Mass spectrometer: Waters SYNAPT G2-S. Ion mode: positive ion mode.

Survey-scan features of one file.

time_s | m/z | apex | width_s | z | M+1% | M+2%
246 | 144.102 | 1.1e6 | 19 | 1 | 6 | -
247 | 202.118 | 4.5e3 | 16 | 1 | 13 | -
249 | 181.061 | 1.0e4 | 10 | - | - | -
250 | 118.086 | 4.2e4 | 15 | 1 | 6 | 1
250 | 135.055 | 3.5e3 | 9 | - | - | -
250 | 202.107 | 3.1e3 | 9 | 1 | 21 | -
251 | 220.118 | 7.0e3 | 10 | 1 | 17 | -
253 | 148.133 | 8.7e3 | 4 | 1 | 9 | -
254 | 108.011 | 5.2e3 | 14 | - | - | -
255 | 330.059 | 4.0e3 | 14 | 1 | 14 | -
255 | 503.061 | 3.7e3 | 10 | 1 | 11 | 12
256 | 104.107 | 1.5e4 | 7 | 1 | 7 | -
256 | 126.091 | 5.3e3 | 7 | 1 | 9 | -
256 | 271.060 | 3.7e3 | 15 | - | - | -
257 | 126.022 | 4.0e4 | 13 | 1 | 4 | 5
257 | 376.051 | 1.7e4 | 10 | 1 | 9 | 14
257 | 251.036 | 1.7e4 | 10 | 1 | 8 | 11
257 | 626.079 | 1.5e4 | 9 | 1 | 21 | 23
257 | 257.081 | 8.2e3 | 11 | 1 | 16 | 4
257 | 813.600 | 2.9e3 | 8 | 1 | 77 | 30
257 | 688.586 | 2.8e3 | 9 | 2 | 45 | -
258 | 501.064 | 2.0e4 | 10 | 1 | 11 | -
258 | 195.113 | 1.8e4 | 6 | 1 | 14 | -
258 | 751.093 | 1.5e4 | 9 | 1 | 29 | 26
260 | 273.075 | 8.0e3 | 16 | - | - | -
260 | 773.075 | 3.6e3 | 13 | 1 | 21 | 35
260 | 340.102 | 3.5e3 | 23 | 1 | 21 | -
261 | 176.164 | 3.5e4 | 3 | 1 | 9 | -
261 | 179.005 | 3.0e3 | 6 | - | - | -
262 | 171.149 | 6.5e3 | 4 | - | - | -
263 | 140.070 | 3.6e4 | 5 | 1 | 7 | 1
265 | 137.071 | 3.9e5 | 4 | 1 | 6 | -
267 | 332.330 | 3.5e4 | 22 | 1 | 21 | -
268 | 132.102 | 2.3e4 | 3 | 1 | 8 | -
268 | 361.365 | 6.4e3 | 20 | 1 | 12 | -
268 | 158.117 | 5.8e3 | 11 | - | - | -
268 | 211.107 | 4.9e3 | 4 | 1 | 11 | -
268 | 254.160 | 3.9e3 | 3 | - | - | -
269 | 346.221 | 3.2e3 | 5 | 1 | 22 | -
271 | 360.361 | 2.1e4 | 22 | - | - | -
271 | 304.299 | 3.6e3 | 22 | 1 | 24 | -
273 | 142.122 | 2.4e4 | 6 | 1 | 9 | -
273 | 109.076 | 1.3e4 | 5 | 1 | 6 | -
273 | 230.186 | 6.2e3 | 6 | - | - | -
273 | 126.102 | 6.0e3 | 5 | - | - | -
275 | 160.096 | 5.3e3 | 11 | 1 | 13 | -
275 | 325.052 | 2.8e3 | 9 | - | - | -
276 | 138.055 | 3.8e5 | 12 | 1 | 6 | -
276 | 229.154 | 1.5e4 | 9 | 1 | 13 | -
276 | 127.039 | 1.2e4 | 11 | 1 | 6 | -
276 | 303.070 | 2.9e3 | 12 | 1 | 14 | -
277 | 226.154 | 3.4e3 | 8 | - | - | -
278 | 176.010 | 2.3e4 | 4 | 1 | 7 | 8
278 | 132.021 | 1.1e4 | 4 | 1 | 8 | 6
278 | 182.057 | 4.9e3 | 4 | - | - | -
278 | 364.903 | 4.1e3 | 4 | - | - | -
278 | 341.025 | 4.0e3 | 7 | 1 | 11 | -
279 | 378.981 | 1.4e4 | 7 | 1 | 13 | 13
280 | 201.933 | 1.5e4 | 9 | 1 | 2 | 20
280 | 225.970 | 5.8e3 | 5 | 1 | 8 | 14
280 | 176.875 | 3.4e3 | 8 | - | - | -
281 | 122.071 | 1.3e4 | 5 | 1 | 6 | -
281 | 144.047 | 1.1e4 | 5 | 1 | 8 | -
281 | 265.111 | 4.2e3 | 5 | 1 | 15 | 72
281 | 715.851 | 3.0e3 | 6 | - | - | -
282 | 495.862 | 6.5e3 | 20 | 1 | 8 | -
289 | 136.940 | 1.8e5 | 16 | 1 | 2 | 11
293 | 728.796 | 5.7e3 | 14 | 1 | 17 | 16
294 | 528.846 | 4.2e5 | 14 | 1 | 8 | 42
294 | 626.823 | 3.5e5 | 14 | 1 | 9 | 48
294 | 332.893 | 3.2e5 | 14 | 1 | 4 | 25
294 | 234.916 | 2.1e5 | 15 | 1 | 3 | 17
294 | 430.870 | 1.1e5 | 14 | 1 | 7 | 30
294 | 822.776 | 7.0e4 | 13 | 1 | 13 | 64
294 | 724.799 | 4.1e4 | 14 | 1 | 13 | 54
294 | 630.819 | 3.0e4 | 13 | 1 | 11 | 10
294 | 532.843 | 2.5e4 | 13 | 1 | 8 | 8
294 | 826.773 | 1.2e4 | 13 | - | - | -
294 | 336.890 | 6.4e3 | 15 | - | - | -
294 | 434.866 | 4.4e3 | 14 | 1 | 12 | 6
297 | 691.815 | 1.9e4 | 20 | 1 | 12 | 51
297 | 593.839 | 1.1e4 | 4 | 1 | 14 | 53
297 | 397.886 | 6.8e3 | 5 | 1 | 7 | 32
297 | 695.812 | 2.8e3 | 20 | - | - | -
297 | 497.860 | 2.7e3 | 20 | - | - | -
299 | 299.910 | 8.4e3 | 6 | 1 | 6 | 25
299 | 378.981 | 5.9e3 | 7 | - | - | -
299 | 756.808 | 3.5e3 | 5 | - | - | -
299 | 176.875 | 3.0e3 | 6 | - | - | -
300 | 201.933 | 3.0e4 | 10 | - | - | -
301 | 198.052 | 9.7e3 | 7 | 1 | 10 | 7
301 | 203.931 | 4.4e3 | 12 | - | - | -
303 | 332.330 | 1.9e4 | 12 | 1 | 25 | 3
303 | 364.903 | 1.7e4 | 11 | 1 | 6 | 27
303 | 160.097 | 3.4e3 | 8 | 1 | 11 | -
304 | 360.361 | 1.3e4 | 12 | 1 | 26 | -
304 | 527.872 | 3.6e3 | 11 | - | - | -
306 | 204.123 | 1.5e4 | 7 | 1 | 10 | 1
306 | 257.080 | 5.6e3 | 6 | 1 | 17 | -
306 | 471.067 | 5.2e3 | 5 | 1 | 19 | -
